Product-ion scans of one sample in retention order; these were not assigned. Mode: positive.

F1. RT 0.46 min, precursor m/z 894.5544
{74.097  860, 147.185  152, 183.162  999, 184.163  63, 185.159  339, 292.227  68, 294.224  55, 303.339  126, 401.293  139, 403.289  203}

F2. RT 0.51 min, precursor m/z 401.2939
{190.989  65, 200.973  57, 218.984  564, 219.985  107, 230.969  83, 240.953  455, 241.954  105, 248.980  61, 258.964  999, 259.965  224, 276.974  175, 316.953  74, 332.963  48, 354.934  52, 372.944  873, 373.945  283}

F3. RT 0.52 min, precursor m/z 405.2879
{190.988  66, 218.984  286, 219.984  126, 220.982  371, 221.982  79, 232.967  64, 240.953  267, 241.954  177, 242.952  284, 243.952  99, 244.950  202, 258.964  683, 259.964  429, 260.961  790, 261.963  190, 262.959  442, 276.973  121, 277.975  96, 278.971  105, 280.966  62, 290.910  52, 295.938  61, 320.949  53, 334.963  52, 353.886  130, 354.883  213, 358.929  79, 362.913  81, 363.915  137, 364.911  187, 371.896  134, 372.893  242, 376.941  999, 377.940  109, 382.926  61, 394.949  69}

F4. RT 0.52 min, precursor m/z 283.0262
{186.061  46, 187.062  44, 190.988  110, 200.973  84, 218.983  999, 219.985  173, 232.015  163, 259.964  74, 260.010  140}

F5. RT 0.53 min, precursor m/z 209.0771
{140.056  62, 158.066  474, 162.994  262, 168.051  69, 176.077  289, 180.960  51, 186.011  42, 186.061  999, 204.072  238}

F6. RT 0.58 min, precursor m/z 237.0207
{100.025  48, 110.009  49, 128.019  231, 146.030  66, 162.995  74, 171.988  102, 172.978  59, 173.990  191, 182.995  465, 190.989  999, 192.987  46, 196.946  48, 212.951  51, 213.951  212, 214.005  56, 214.956  84, 218.984  105, 220.982  76, 232.967  53}

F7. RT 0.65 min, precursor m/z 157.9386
{64.016  999, 84.960  42}

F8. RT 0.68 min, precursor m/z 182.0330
{58.954  124, 99.980  268, 102.022  45, 117.991  883, 136.001  999, 141.006  57, 159.017  123}

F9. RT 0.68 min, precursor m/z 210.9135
{68.983  65, 80.948  183, 82.945  999, 84.960  85, 105.004  71, 110.009  57, 128.019  206, 160.064  178, 178.075  99, 182.957  211, 188.059  250, 196.992  58}

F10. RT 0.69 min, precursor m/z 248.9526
{68.983  49, 80.948  198, 82.946  56, 86.993  62, 96.922  236, 100.025  43, 105.003  46, 110.009  104, 112.007  61, 128.019  544, 130.017  284, 146.030  123, 148.027  68, 184.910  56, 202.921  999, 211.953  104, 220.931  702, 225.937  431, 238.941  52, 243.948  216}

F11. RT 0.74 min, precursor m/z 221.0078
{64.016  45, 73.047  44, 80.948  84, 82.014  229, 91.058  59, 100.025  441, 118.035  251, 136.046  57, 179.981  583, 197.992  999, 202.997  45, 216.002  81}

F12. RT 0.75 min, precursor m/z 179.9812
{82.014  356, 100.025  999, 118.035  507, 174.975  51, 179.981  308}

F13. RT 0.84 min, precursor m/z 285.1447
{164.921  999, 190.989  41, 197.092  46, 239.103  40, 270.121  45, 285.147  423}

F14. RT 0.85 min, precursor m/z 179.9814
{82.014  361, 100.025  999, 118.035  476, 174.976  53, 179.981  312}

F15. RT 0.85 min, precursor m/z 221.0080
{73.047  71, 82.014  218, 91.058  98, 100.025  443, 118.035  210, 179.981  585, 197.992  999, 203.118  54, 221.007  56}

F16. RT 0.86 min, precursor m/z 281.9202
{64.016  999, 74.097  90, 136.062  55, 151.009  43, 176.108  47, 180.103  52, 187.229  44, 192.102  47, 201.930  50, 219.838  174, 230.843  50, 238.144  49, 264.088  49, 264.125  76, 264.161  71}

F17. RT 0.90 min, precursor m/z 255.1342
{80.948  51, 180.960  72, 190.944  53, 208.932  41, 208.955  880, 226.965  53, 231.970  63, 237.089  39, 237.124  80, 255.135  999}

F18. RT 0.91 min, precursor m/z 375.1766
{74.097  61, 80.948  140, 82.945  97, 109.113  23, 184.084  71, 209.092  36, 213.087  44, 244.105  77, 245.090  29, 256.105  99, 257.113  101, 266.946  30, 282.123  31, 283.130  44, 285.106  40, 310.115  72, 311.125  52, 315.118  59, 316.127  132, 331.151  274, 342.142  59, 346.903  33, 360.151  52, 375.176  999}

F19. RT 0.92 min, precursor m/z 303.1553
{59.050  45, 69.034  39, 71.050  42, 74.097  53, 80.948  78, 82.066  37, 86.061  39, 91.994  40, 93.071  54, 97.077  48, 100.076  50, 110.060  66, 112.076  67, 141.103  43, 152.071  43, 233.828  40, 243.133  91, 259.166  74, 271.132  61, 274.963  41, 303.159  999}

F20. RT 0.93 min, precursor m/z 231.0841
{57.034  46, 74.025  34, 74.097  61, 105.004  43, 135.057  38, 159.050  76, 166.945  37, 175.044  54, 213.061  62, 213.124  38, 223.749  64, 231.083  999}

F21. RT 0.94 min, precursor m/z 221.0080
{73.047  79, 82.014  177, 91.058  87, 100.025  406, 118.035  196, 175.087  64, 179.981  515, 197.992  999, 203.082  45, 216.002  45}

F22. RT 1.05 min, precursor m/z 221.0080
{73.048  137, 82.014  183, 91.058  147, 100.025  432, 118.035  167, 127.074  145, 136.046  40, 136.089  43, 171.050  79, 175.074  43, 175.088  44, 179.082  44, 179.981  443, 189.065  61, 193.098  62, 197.992  999, 203.082  582, 203.118  115, 207.027  44}

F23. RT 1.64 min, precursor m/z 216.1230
{55.055  65, 57.070  15, 58.066  22, 65.039  14, 67.055  39, 70.066  17, 83.050  86, 85.065  45, 88.076  21, 98.060  26, 100.076  24, 101.060  17, 102.055  19, 110.060  19, 111.044  51, 112.076  35, 115.075  18, 124.076  36, 129.055  88, 142.085  28, 144.065  27, 152.069  20, 154.123  186, 156.064  21, 170.080  58, 170.117  19, 198.077  75, 198.111  28, 216.122  999}

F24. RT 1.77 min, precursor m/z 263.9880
{120.057  623, 132.081  42, 218.759  50, 246.110  42, 246.961  999}

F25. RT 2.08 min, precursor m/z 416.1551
{57.071  110, 62.089  42, 74.097  999, 271.096  41, 317.065  48, 335.075  45, 416.150  42}

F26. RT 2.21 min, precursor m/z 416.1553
{57.071  113, 74.097  999, 175.075  51, 187.075  48, 217.085  41, 398.180  44}

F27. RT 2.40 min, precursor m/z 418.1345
{57.071  53, 74.097  999, 219.886  53, 219.908  100, 337.091  45, 365.083  48}

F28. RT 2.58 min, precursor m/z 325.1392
{74.097  543, 86.097  660, 99.092  573, 119.086  258, 124.076  233, 124.112  378, 125.116  293, 131.086  201, 135.081  205, 142.098  400, 145.101  236, 154.097  248, 159.081  302, 161.096  213, 173.096  309, 175.075  297, 175.112  202, 187.075  295, 189.091  269, 191.070  230, 201.091  228, 205.086  200, 210.161  448, 215.071  216, 215.107  226, 219.101  217, 261.115  221, 262.108  254, 265.118  202, 279.131  390, 280.117  227, 293.113  222, 307.126  601, 307.173  281, 308.113  211, 325.136  999}

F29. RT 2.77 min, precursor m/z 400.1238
{57.071  67, 74.097  999, 319.117  47}

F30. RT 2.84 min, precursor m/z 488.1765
{57.071  121, 74.097  999}

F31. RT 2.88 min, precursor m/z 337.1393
{74.097  213, 145.101  200, 147.080  168, 159.080  223, 159.116  167, 161.059  167, 161.096  232, 171.080  181, 173.096  209, 175.075  197, 185.095  249, 187.075  196, 189.091  215, 199.075  232, 199.112  186, 201.091  227, 203.070  221, 203.107  213, 213.091  179, 217.087  227, 218.169  274, 227.106  167, 231.103  259, 244.097  168, 245.085  195, 245.119  179, 259.101  207, 273.115  250, 277.115  204, 287.139  286, 291.129  316, 305.114  277, 305.150  228, 319.126  518, 320.114  210, 337.136  999}

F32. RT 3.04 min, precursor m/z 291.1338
{121.065  125, 131.085  214, 136.075  178, 143.085  202, 145.101  223, 147.080  117, 157.102  206, 159.081  208, 159.116  123, 171.080  147, 171.117  124, 173.096  158, 175.075  160, 175.111  114, 185.096  196, 187.112  123, 189.090  168, 199.075  163, 199.112  155, 203.106  182, 213.090  155, 217.097  132, 217.122  140, 219.174  226, 227.106  147, 228.101  174, 231.103  142, 245.082  131, 245.121  190, 246.111  203, 259.071  116, 259.107  142, 273.083  178, 273.120  293, 274.106  194, 291.132  999}

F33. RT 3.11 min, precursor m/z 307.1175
{74.097  766, 93.070  428, 95.050  410, 105.070  470, 119.086  410, 124.076  557, 131.086  513, 133.101  469, 143.086  462, 145.101  632, 147.092  783, 157.101  477, 159.080  969, 159.117  418, 171.117  436, 173.096  965, 175.076  473, 187.075  631, 187.112  704, 199.111  455, 201.055  429, 201.090  999, 205.086  422, 215.070  416, 215.106  880, 218.083  534, 218.113  539, 219.101  457, 229.087  435, 243.100  746, 247.100  580, 261.117  837, 275.101  434, 275.140  669, 289.114  951, 289.153  861}

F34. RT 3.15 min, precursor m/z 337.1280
{74.097  488, 105.070  375, 107.086  395, 119.086  371, 123.080  415, 131.085  403, 143.085  450, 145.101  472, 147.080  419, 157.101  566, 159.080  652, 161.059  522, 161.096  618, 171.080  384, 173.096  753, 175.075  541, 185.097  648, 187.075  403, 189.090  475, 199.074  478, 199.111  384, 201.090  392, 203.070  471, 203.106  651, 213.091  724, 217.084  746, 217.121  632, 227.106  511, 231.101  644, 245.081  449, 245.117  703, 259.100  607, 273.114  653, 291.126  557, 305.111  570, 319.124  999}

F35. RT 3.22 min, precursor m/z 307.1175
{105.070  334, 119.085  443, 124.075  355, 131.086  490, 135.080  315, 143.085  412, 145.101  760, 147.080  487, 155.085  360, 157.101  392, 159.081  627, 162.091  331, 171.080  340, 173.096  946, 175.075  449, 187.075  558, 187.111  482, 189.090  455, 190.122  511, 191.107  354, 197.096  351, 201.091  855, 215.106  663, 218.118  324, 219.101  448, 220.096  397, 229.084  609, 233.081  360, 233.126  483, 243.102  672, 247.099  625, 248.128  825, 261.117  999, 275.101  533, 289.114  679, 289.151  362}

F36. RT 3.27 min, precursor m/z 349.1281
{69.034  446, 74.097  999, 122.060  492, 143.086  581, 145.101  445, 147.080  368, 157.101  467, 159.080  566, 171.080  534, 171.116  476, 173.096  559, 175.075  367, 183.080  463, 185.096  424, 187.075  433, 187.112  456, 189.091  396, 197.095  562, 199.075  392, 199.111  449, 201.091  583, 211.111  410, 215.105  645, 225.090  441, 229.084  361, 229.122  523, 239.106  367, 243.102  710, 257.081  367, 257.117  625, 271.100  373, 285.113  431, 289.115  583, 303.126  782, 317.110  423, 331.122  691}

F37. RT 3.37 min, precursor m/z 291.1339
{122.060  56, 124.076  999, 131.086  54, 136.076  72, 143.086  70, 145.101  66, 147.081  48, 157.101  89, 159.080  82, 161.096  58, 168.065  100, 171.081  55, 171.116  54, 173.096  62, 175.075  74, 175.112  51, 185.096  93, 189.092  45, 199.111  75, 201.091  56, 202.122  46, 203.107  70, 213.091  52, 217.085  48, 217.124  51, 218.103  109, 227.107  48, 228.102  58, 229.133  48, 231.103  70, 245.081  44, 245.129  932, 246.113  85, 247.144  60, 273.120  71, 291.133  673}

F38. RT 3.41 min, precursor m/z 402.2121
{57.071  115, 74.097  999, 367.101  47}

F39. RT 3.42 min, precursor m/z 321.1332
{105.070  473, 109.065  377, 119.086  423, 131.086  430, 143.085  538, 145.101  648, 157.102  704, 159.080  635, 159.117  521, 169.101  381, 171.081  512, 171.117  370, 173.096  999, 175.076  387, 185.096  467, 187.075  655, 187.111  611, 189.091  511, 197.096  434, 199.112  375, 201.091  994, 203.106  477, 215.071  448, 215.105  667, 219.168  600, 229.084  570, 229.123  549, 243.103  501, 257.118  779, 261.119  430, 275.100  600, 275.131  592, 289.117  411, 289.155  519, 303.130  682, 304.118  488}

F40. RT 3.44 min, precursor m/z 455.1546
{57.071  140, 74.097  999, 75.100  79, 80.905  53, 80.953  54, 145.064  63, 153.054  58, 159.080  66, 189.091  53, 199.076  59, 211.111  70, 213.090  61, 215.106  82, 219.026  255, 253.123  61, 255.099  62, 257.116  55, 285.076  70, 285.111  90, 303.337  82, 345.097  56, 363.103  68, 396.952  63}

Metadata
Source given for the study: environmental samples
Instrument: Q Exactive
Study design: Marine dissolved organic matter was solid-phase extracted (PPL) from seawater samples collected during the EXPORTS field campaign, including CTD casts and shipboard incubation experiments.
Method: LC-MS/MS positive mode, Q Exactive
Data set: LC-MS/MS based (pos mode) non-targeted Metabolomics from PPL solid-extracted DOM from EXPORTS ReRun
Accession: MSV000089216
